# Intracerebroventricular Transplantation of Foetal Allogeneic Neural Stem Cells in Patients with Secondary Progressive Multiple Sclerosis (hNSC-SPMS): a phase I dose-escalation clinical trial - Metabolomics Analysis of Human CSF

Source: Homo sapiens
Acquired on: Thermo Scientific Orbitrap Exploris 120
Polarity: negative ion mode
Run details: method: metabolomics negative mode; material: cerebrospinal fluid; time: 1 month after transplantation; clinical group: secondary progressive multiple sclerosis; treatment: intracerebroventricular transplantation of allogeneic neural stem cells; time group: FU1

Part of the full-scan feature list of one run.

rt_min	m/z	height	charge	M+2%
3.24	674.1285	6.3e6	1	31
3.24	457.2263	2.9e6	1	-
3.24	521.0827	3.0e7	1	25
3.25	449.0433	3.4e6	1	21
3.25	581.1040	2.7e6	1	27
3.25	647.1097	1.6e7	1	-
3.25	707.0764	1.5e7	1	70
3.25	671.0998	9.5e6	1	36
3.25	650.1071	4.7e6	1	19
3.25	734.0955	2.2e6	1	39
3.27	593.1223	4.7e7	1	33
3.27	719.1491	2.4e7	1	77
3.27	683.1724	1.1e7	1	43
3.27	746.1682	6.6e6	1	41
3.28	145.9631	2.4e6	-	-
3.29	929.1328	1.9e6	1	92
3.29	653.1436	1.8e6	-	-
3.30	893.1561	2.0e6	1	64
3.30	92.0216	1.7e6	-	-
3.30	141.0169	1.5e6	-	-
3.30	165.0409	5.6e7	1	6
3.30	91.0221	3.2e7	1	4
3.30	166.0405	6.1e6	1	-
3.30	145.9631	2.7e6	1	-
3.30	225.0620	1.7e6	-	-
3.31	313.0784	1.6e8	-	-
3.31	239.0597	3.5e7	1	10
3.31	314.0778	2.8e7	1	9
3.31	315.0755	2.3e7	1	6
3.31	297.0472	2.0e7	1	13
3.31	223.0283	1.4e7	1	9
3.31	240.0593	5.8e6	1	7
3.31	149.0096	4.9e6	-	-
3.31	655.1591	4.4e6	1	32
3.31	298.0467	3.8e6	1	11
3.31	655.1234	1.7e6	1	37
3.31	645.1303	7.8e7	1	70
3.31	672.1495	7.8e6	1	32
3.31	224.0279	1.9e6	1	-
3.31	631.0785	1.4e6	1	-
3.32	445.0846	8.1e7	1	22
3.32	535.1349	1.1e7	1	26
3.32	373.0452	3.9e6	1	16
3.32	595.1559	3.4e6	1	30
3.32	505.1060	3.3e6	1	21
3.33	571.1115	6.0e7	1	59
3.33	598.1307	8.8e6	1	28
3.33	575.1049	6.6e6	1	11
3.34	797.1263	2.4e6	1	72
3.34	134.8947	1.7e6	-	-
3.34	671.0999	2.5e6	1	39
3.36	417.3219	1.2e8	1	4
3.36	393.2776	7.4e7	1	33
3.36	403.3065	1.1e7	1	3
3.36	457.2263	4.0e6	1	4
3.36	715.6095	3.2e6	1	15
3.36	283.2642	1.4e6	1	-
3.38	833.1894	2.8e6	1	58
3.38	896.1847	1.9e6	1	53
3.40	869.1659	7.3e6	1	91
3.40	743.1935	5.1e6	1	41
3.40	719.1493	2.5e6	1	73
3.42	745.1373	1.1e7	-	-
3.44	743.1391	2.1e7	1	-
3.44	746.1373	5.0e6	1	14
3.44	806.1348	2.5e6	1	51
3.45	779.1157	9.7e6	1	78
3.45	893.1561	1.6e6	1	66
3.50	365.2647	2.4e6	1	41
3.54	797.1263	2.9e6	1	82
3.54	671.0999	2.9e6	1	38
3.58	941.2053	2.0e6	1	95
3.62	112.9880	1.5e6	1	-
3.62	595.1017	8.6e6	1	32
3.62	721.1285	8.4e6	1	70
3.62	132.8679	1.5e6	-	-
3.63	779.1159	3.4e6	1	75
3.63	123.9021	1.8e6	-	-
3.65	743.1393	7.6e6	1	45
3.66	669.1206	5.4e6	1	-
3.66	705.0972	1.9e6	1	69
3.67	671.0998	3.0e7	1	38
3.67	797.1262	1.2e7	1	85
3.67	594.1774	2.2e6	-	-
3.67	314.0825	1.4e6	-	-
3.68	225.0620	3.5e6	-	-
3.68	569.1323	2.7e6	1	65
3.68	817.2124	1.7e6	1	51
3.68	595.1734	1.4e6	-	-
3.68	165.0408	1.5e8	1	7
3.68	166.0405	1.5e7	1	4
3.68	315.0754	6.0e6	1	6
3.68	158.9391	5.3e6	1	4
3.68	118.9269	2.0e6	-	-
3.68	239.0596	2.4e8	1	10
3.68	223.0283	9.1e7	1	9
3.68	793.1677	4.7e7	1	84
3.68	313.0785	4.4e7	-	-
3.68	240.0593	3.3e7	1	7
3.68	224.0279	1.4e7	1	7
